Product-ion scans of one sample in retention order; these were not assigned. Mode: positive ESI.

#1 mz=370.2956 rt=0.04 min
over 33%: m/z 123.046 154.054
8 to 33%: m/z 81.058 98.044 199.062 339.284
up to 8%: m/z 217.220

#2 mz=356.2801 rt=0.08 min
over 33%: m/z 123.081 140.128
8 to 33%: m/z 154.067 185.181 199.157 325.214
up to 8%: m/z 84.046 217.078 296.250 300.220 320.841 339.222

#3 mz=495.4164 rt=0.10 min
over 33%: m/z 140.106 342.281 356.363 464.360
8 to 33%: m/z 154.185 357.391 435.125 439.305
up to 8%: m/z 122.953 381.148 410.914 437.041 465.501 476.849 477.533

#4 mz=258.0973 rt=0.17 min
over 33%: m/z 188.169 214.129 240.074
8 to 33%: m/z 80.968 124.150 143.100 156.087 174.053 202.204 234.938 238.000 238.749 241.098
up to 8%: m/z 185.206 199.216 208.168

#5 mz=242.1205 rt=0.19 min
over 33%: m/z 123.089 140.054 224.040
8 to 33%: m/z 182.096 184.890 200.227 207.052 222.831 224.856
up to 8%: m/z 81.084 106.118 124.104 134.987 142.078 205.220

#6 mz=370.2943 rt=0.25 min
over 33%: m/z 123.087 154.079
8 to 33%: m/z 81.071 97.996 199.145 217.100
up to 8%: m/z 339.361

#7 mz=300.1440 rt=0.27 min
over 33%: m/z 282.117 283.043
8 to 33%: m/z 82.986 116.137 131.128 166.099 199.167 215.085 240.799 241.910
up to 8%: m/z 158.103 194.238 263.900

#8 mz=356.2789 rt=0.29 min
over 33%: m/z 123.066 140.104
8 to 33%: m/z 81.103 154.167 199.164 339.318
up to 8%: m/z 72.101 98.061 185.129 217.128 238.967 240.758 296.239 321.195 338.291

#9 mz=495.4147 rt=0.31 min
over 33%: m/z 140.047 342.316 356.320
8 to 33%: m/z 154.084 464.403 477.098
up to 8%: m/z 123.072 141.075 351.198 413.041 420.885 436.006 437.141 465.474

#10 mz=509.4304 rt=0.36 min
over 33%: m/z 356.235
8 to 33%: m/z 154.027 357.226 478.386
up to 8%: m/z 123.119 479.400 491.257

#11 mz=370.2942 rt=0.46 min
over 33%: m/z 123.025 154.064
8 to 33%: m/z 98.110 199.132 217.231
up to 8%: m/z 339.178

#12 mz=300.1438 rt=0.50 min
over 33%: m/z 106.035 213.165 214.994 240.052 283.213
8 to 33%: m/z 80.975 140.050 200.156 216.088 219.038 282.192

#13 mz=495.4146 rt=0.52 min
over 33%: m/z 140.029 342.237 356.220 464.331
8 to 33%: m/z 154.121 477.153 478.223
up to 8%: m/z 123.063 343.303 357.351 381.170 410.813 413.010 434.877 437.209 439.344 451.714 475.003

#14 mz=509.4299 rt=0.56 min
over 33%: m/z 356.275 478.357
8 to 33%: m/z 154.081
up to 8%: m/z 357.237

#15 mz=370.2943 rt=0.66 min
over 33%: m/z 123.031
8 to 33%: m/z 81.077 154.111 199.120 217.153
up to 8%: m/z 95.049 339.267

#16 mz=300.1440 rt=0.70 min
over 33%: m/z 229.094 241.064 282.195 283.253
8 to 33%: m/z 91.055 107.939 199.255 200.175 214.839 240.249 242.084 252.158 263.006 268.313 272.288
up to 8%: m/z 169.077

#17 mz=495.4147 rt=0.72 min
over 33%: m/z 140.124 342.351 356.381 464.439
8 to 33%: m/z 154.152 439.430 476.895
up to 8%: m/z 123.139 141.183 343.347 357.275 411.015 413.064 413.991 435.198 435.964 465.369 477.897

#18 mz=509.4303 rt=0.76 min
over 33%: m/z 356.312 509.423
8 to 33%: m/z 154.112 478.390

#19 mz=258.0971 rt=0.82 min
over 33%: m/z 240.182
8 to 33%: m/z 186.191 188.190 198.062 200.823 215.098 241.197
up to 8%: m/z 162.061 200.170

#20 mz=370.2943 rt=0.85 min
over 33%: m/z 123.037 154.095
8 to 33%: m/z 81.001 98.111 199.039 217.078 339.249

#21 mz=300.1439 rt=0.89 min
over 33%: m/z 282.180 283.257
8 to 33%: m/z 107.998 145.154 167.907 198.974 200.125 223.080 255.811
up to 8%: m/z 72.059 240.859

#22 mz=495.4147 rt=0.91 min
over 33%: m/z 140.022 342.235 356.277 464.401
8 to 33%: m/z 154.151 476.937
up to 8%: m/z 123.108 141.109 355.129 410.887 413.177 437.981

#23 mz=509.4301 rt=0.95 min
over 33%: m/z 356.216
8 to 33%: m/z 154.060 478.301
up to 8%: m/z 122.989

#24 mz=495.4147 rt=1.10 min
over 33%: m/z 140.131 342.152 356.288
8 to 33%: m/z 154.121 357.250 464.327 465.337 476.792 478.070
up to 8%: m/z 123.075 343.314 412.882 422.955 424.394 434.786 436.820 451.194

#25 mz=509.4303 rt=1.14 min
over 33%: m/z 356.259
8 to 33%: m/z 154.046 478.355

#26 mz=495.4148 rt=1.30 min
over 33%: m/z 140.059 342.191 356.259
8 to 33%: m/z 154.136 434.898 464.398 477.154 478.432
up to 8%: m/z 141.121 357.408 411.006 436.777

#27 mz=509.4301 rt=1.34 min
over 33%: m/z 356.188 478.304
8 to 33%: m/z 154.025
up to 8%: m/z 123.071 357.212

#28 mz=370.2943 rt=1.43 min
over 33%: m/z 123.024 154.063
8 to 33%: m/z 81.091 199.020 217.148
up to 8%: m/z 95.132 98.063 339.279

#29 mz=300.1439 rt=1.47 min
over 33%: m/z 214.968 283.185
8 to 33%: m/z 144.927 168.199 182.223 196.121 200.086 240.021 242.065 243.078 254.321 258.311 259.129 265.253 277.057
up to 8%: m/z 106.029 119.060 255.918 282.280

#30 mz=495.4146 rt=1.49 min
over 33%: m/z 140.045 342.178 356.280 464.371
8 to 33%: m/z 123.053 154.116 343.269 357.211 413.218 434.968 436.919 465.359 477.069
up to 8%: m/z 136.980 141.057 243.278 310.173 345.163 407.397 415.368 420.846 427.001 450.949 458.875 459.813 478.155

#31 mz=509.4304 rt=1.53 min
over 33%: m/z 356.233
8 to 33%: m/z 154.067 478.316

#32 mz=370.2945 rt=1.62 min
over 33%: m/z 122.976 154.064
8 to 33%: m/z 81.113 199.036 217.188 339.236
up to 8%: m/z 98.027

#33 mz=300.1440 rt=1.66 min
over 33%: m/z 199.949 215.127 242.837 262.870 283.256 285.168
8 to 33%: m/z 116.094 139.057 165.028 195.177 199.091 215.915 224.223 225.143 240.929 268.285 270.177
up to 8%: m/z 190.090 226.129

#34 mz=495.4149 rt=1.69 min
over 33%: m/z 140.064 342.244 356.241 464.345
8 to 33%: m/z 154.183 437.140
up to 8%: m/z 123.073 357.346 410.915 439.254 439.924 451.079 452.112 459.784 470.279 478.329

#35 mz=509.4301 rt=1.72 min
over 33%: m/z 356.284
8 to 33%: m/z 154.062 478.484

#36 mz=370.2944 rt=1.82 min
over 33%: m/z 123.040 154.154
8 to 33%: m/z 81.085 98.099 199.146 217.239 339.241
up to 8%: m/z 79.100

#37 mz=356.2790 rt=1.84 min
over 33%: m/z 123.033 140.147
8 to 33%: m/z 81.111 154.079 199.124 242.277
up to 8%: m/z 98.042 185.095 296.794 298.881 339.266

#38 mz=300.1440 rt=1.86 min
over 33%: m/z 199.965 282.203 283.259
8 to 33%: m/z 83.038 100.104 136.172 156.956 238.073 242.080 243.226
up to 8%: m/z 188.089 212.114 265.277 288.252

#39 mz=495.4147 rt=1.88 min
over 33%: m/z 140.129 342.262 356.302 495.417
8 to 33%: m/z 154.138 464.280
up to 8%: m/z 123.060 142.840 321.187 410.944 412.796 438.079 439.224 450.953 466.673 477.561 478.349

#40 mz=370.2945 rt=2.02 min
over 33%: m/z 123.032 154.056 199.070
8 to 33%: m/z 81.042 98.052
up to 8%: m/z 123.884 217.177 339.285

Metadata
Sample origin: Homo sapiens
Instrument: LTQ Velos ETD
Run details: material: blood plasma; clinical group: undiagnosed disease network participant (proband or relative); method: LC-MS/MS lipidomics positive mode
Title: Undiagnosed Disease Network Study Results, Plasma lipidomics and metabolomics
